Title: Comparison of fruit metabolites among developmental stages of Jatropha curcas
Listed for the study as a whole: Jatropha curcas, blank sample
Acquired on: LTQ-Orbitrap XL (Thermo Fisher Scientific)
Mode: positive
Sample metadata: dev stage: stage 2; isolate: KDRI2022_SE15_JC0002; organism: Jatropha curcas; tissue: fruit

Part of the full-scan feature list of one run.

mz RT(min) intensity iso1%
102.091 23.62 2.3e6 -
373.222 23.80 1.0e6 19
102.091 23.96 2.4e6 -
417.118 24.08 1.4e6 24
753.093 24.08 1.2e6 38
102.091 24.18 2.2e6 -
102.091 24.40 2.1e6 -
158.003 24.49 2.0e6 -
102.091 24.55 2.3e6 -
158.003 24.55 1.8e6 -
102.091 24.68 2.0e6 -
235.180 24.71 7.9e6 -
810.414 24.71 2.5e6 85
102.091 24.74 2.3e6 -
158.003 24.99 2.0e6 -
102.091 25.15 2.2e6 -
158.003 25.39 1.9e6 -
158.003 25.49 1.8e6 -
236.184 25.52 1.2e6 -
417.118 25.77 1.2e6 23
466.264 25.89 1.2e6 21
158.003 25.92 1.4e6 -
345.060 25.95 1.2e6 17
102.091 26.14 2.5e6 -
158.003 26.26 1.7e6 -
102.091 26.48 2.4e6 -
158.003 26.54 1.5e6 -
207.159 26.69 2.9e6 10
224.185 26.69 1.7e6 10
252.217 26.69 8.6e5 12
102.091 26.82 2.7e6 -
102.091 26.97 2.1e6 -
158.003 27.07 1.3e6 -
102.091 27.41 2.2e6 -
158.003 27.60 1.4e6 -
102.091 27.63 2.6e6 -
102.091 27.88 2.3e6 -
158.003 27.91 1.2e6 -
102.091 28.00 2.0e6 -
102.091 28.07 2.2e6 -
102.091 28.25 2.4e6 -
158.003 28.25 1.2e6 -
102.091 28.48 2.0e6 -
158.003 28.51 1.1e6 -
102.091 28.95 2.3e6 -
102.091 29.04 2.4e6 -
158.003 29.04 1.1e6 -
102.091 29.32 2.1e6 -
102.091 29.39 2.2e6 -
102.091 29.51 2.2e6 -
102.091 29.58 2.0e6 -
102.091 30.01 2.2e6 -
351.214 30.01 1.5e6 18
679.439 30.01 1.2e6 40
346.259 30.04 5.9e6 20
293.211 30.04 5.6e6 19
311.221 30.04 3.1e6 20
275.200 30.04 2.8e6 20
657.457 30.04 2.2e6 39
213.148 30.04 1.4e6 11
195.138 30.04 1.4e6 11
102.091 30.07 1.8e6 -
102.091 30.17 2.3e6 -
102.091 30.23 2.2e6 -
158.003 30.23 7.3e5 -
102.091 30.45 2.3e6 -
158.003 30.55 7.1e5 -
102.091 30.58 2.2e6 -
102.091 30.71 2.2e6 -
934.420 30.77 2.9e6 53
102.091 30.77 2.4e6 -
467.714 30.77 1.9e6 55
102.091 31.08 2.1e6 -
102.091 31.31 2.2e6 7
348.274 31.34 1.9e6 19
295.227 31.34 1.6e6 19
213.148 31.34 1.2e6 12
195.138 31.34 1.1e6 12
102.091 31.50 2.3e6 -
269.174 31.69 2.0e6 16
102.091 32.31 2.3e6 -
102.091 32.43 2.2e6 -
102.091 33.22 2.2e6 -
447.214 33.35 1.0e6 24
102.091 33.48 2.2e6 -
102.091 33.72 2.3e6 -
102.091 33.81 2.0e6 -
435.250 33.87 4.4e6 22
452.277 33.87 9.2e5 24
417.240 33.90 8.8e5 22
102.091 34.05 2.0e6 -
102.091 34.18 2.0e6 -
102.091 34.24 2.0e6 -
102.091 34.36 2.2e6 -
102.091 34.39 2.1e6 -
102.091 34.54 2.4e6 -
367.248 34.63 7.0e5 23
102.091 34.84 2.1e6 -
230.248 34.84 1.5e6 14
431.219 34.90 7.5e5 22
102.091 35.12 1.9e6 -
102.091 35.18 2.2e6 -
213.148 35.27 8.8e5 13
195.138 35.27 7.4e5 12
102.091 35.36 2.3e6 -
102.091 35.64 2.2e6 -
228.196 35.64 1.0e6 14
609.280 35.96 1.7e6 35
540.612 35.99 7.7e5 94
102.091 36.05 2.1e6 -
207.138 36.05 7.8e5 14
249.206 36.22 6.8e6 13
271.188 36.22 2.4e6 16
266.232 36.22 1.7e6 14
328.248 36.34 1.6e6 19
293.211 36.34 1.5e6 19
275.200 36.34 9.1e5 20
102.091 36.37 2.2e6 -
694.401 36.41 1.9e6 35
677.374 36.41 1.6e6 38
497.311 36.41 7.9e5 28
353.269 36.41 7.3e5 23
659.363 36.41 7.2e5 40
367.248 36.44 8.1e5 23
369.263 36.48 8.6e5 21
309.206 36.48 7.7e5 17
102.091 36.67 2.0e6 -
253.086 36.83 6.5e7 17
505.165 36.83 1.1e6 35
789.485 36.96 1.9e6 38
102.091 36.98 2.4e6 6
784.529 37.01 7.8e5 40
767.502 37.03 8.9e7 44
102.091 37.03 2.1e6 7
805.459 37.11 7.3e5 -
102.091 37.19 2.0e6 -
275.200 37.30 1.7e6 19
333.203 37.30 8.4e5 20
102.091 37.36 2.0e6 -
311.221 37.45 5.9e6 18
293.211 37.45 2.2e6 20
102.091 37.55 1.9e6 -
435.250 37.55 1.7e6 22
102.091 37.58 2.4e6 -
102.091 37.64 2.1e6 -
293.211 37.83 8.2e5 18
102.091 37.86 2.2e6 -
476.277 37.89 5.7e6 26
102.091 37.95 2.0e6 -
369.263 38.05 1.2e6 24
295.227 38.05 8.1e5 19
463.232 38.08 9.0e5 25
349.237 38.10 7.6e6 23
389.230 38.10 1.3e6 22
102.091 38.16 1.8e6 -
102.091 38.25 1.9e6 -
520.267 38.40 2.2e6 27
102.091 38.52 1.8e6 -
476.277 38.59 8.0e5 27
102.091 38.62 2.0e6 -
102.091 38.84 2.1e6 -
351.253 39.02 2.3e6 22
595.287 39.08 7.1e5 30
102.091 39.26 2.1e6 -
295.227 39.32 3.6e6 19
313.237 39.32 1.9e6 19
293.211 39.60 7.3e6 18
333.203 39.60 2.3e6 18
102.091 39.60 1.7e6 -
311.222 39.60 1.6e6 17
328.248 39.60 9.4e5 19
275.200 39.60 8.4e5 20
540.946 39.84 8.0e5 -
102.091 39.87 2.0e6 -
810.415 39.97 2.1e6 90
315.195 40.09 7.2e5 22
864.555 40.20 8.0e6 49
102.091 40.20 2.1e6 -
886.537 40.20 1.6e6 45
881.582 40.20 1.4e6 48
102.091 40.35 1.6e6 -
478.292 40.52 5.8e6 26
102.091 40.55 2.0e6 -
518.324 40.67 4.7e6 27
497.310 40.82 7.2e5 30
532.347 40.82 7.0e5 33
353.268 40.85 1.7e6 23
102.091 41.07 1.9e6 -
295.227 41.22 4.1e6 19
335.219 41.22 1.2e6 21
313.237 41.22 1.2e6 19
478.293 41.34 9.0e5 26
102.091 41.44 1.9e6 -
522.283 41.53 1.7e6 24
315.193 41.62 1.5e6 22
607.397 41.62 9.0e5 37
585.415 41.62 8.0e5 38
293.211 41.65 4.0e7 20
275.201 41.65 7.8e5 18
518.324 41.65 7.7e5 27
102.091 41.68 1.9e6 -
277.216 41.85 5.4e6 19
553.425 41.85 1.4e6 41
102.091 41.88 1.6e6 -
102.091 41.94 1.9e6 -
278.219 42.12 7.2e5 -
351.253 42.15 7.0e5 23
293.211 42.27 1.4e6 19
275.200 42.27 7.0e5 21
102.091 42.43 1.5e6 -
102.091 42.53 1.8e6 -
485.287 42.56 1.2e6 23
102.091 42.78 1.8e6 -
102.091 43.07 1.7e6 -
102.091 43.41 1.8e6 -
293.211 43.53 4.5e6 20
347.219 43.67 8.0e5 19
279.232 44.01 1.4e6 20
811.417 44.01 9.2e5 -
102.091 44.19 1.7e6 -
454.293 44.26 1.2e6 20
295.227 44.32 7.9e5 21
102.091 44.50 1.5e6 -
102.091 44.97 1.4e6 -
540.946 44.97 8.4e5 -
295.227 45.24 1.5e6 20
102.092 45.24 1.3e6 -
520.340 45.27 3.4e6 29
102.091 45.61 1.3e6 -
295.227 45.66 2.0e6 19
102.091 45.75 1.4e6 -
540.612 46.19 1.0e6 -
102.091 46.57 1.2e6 -
102.091 46.85 1.0e6 -
102.091 47.12 1.1e6 -
865.463 47.19 1.3e6 47
102.091 47.19 8.6e5 -
433.235 47.22 5.5e6 23
415.224 47.22 8.4e5 19
102.091 47.50 1.0e6 -
349.274 47.67 1.3e6 23
353.269 47.73 1.8e6 22
335.258 47.73 1.7e6 24
102.091 47.85 8.7e5 -
102.091 48.00 7.9e5 -
102.091 48.48 7.4e5 -
337.274 50.24 1.5e6 22
610.284 50.47 9.6e5 19
607.292 50.61 3.8e6 38
338.342 51.30 7.8e6 24
235.181 52.81 1.1e7 15
376.038 52.81 4.5e6 17
609.281 52.81 2.8e6 -
380.032 52.81 1.3e6 16
1123.679 52.81 1.3e6 62
593.276 55.33 5.0e6 37
104.107 56.91 9.8e5 -
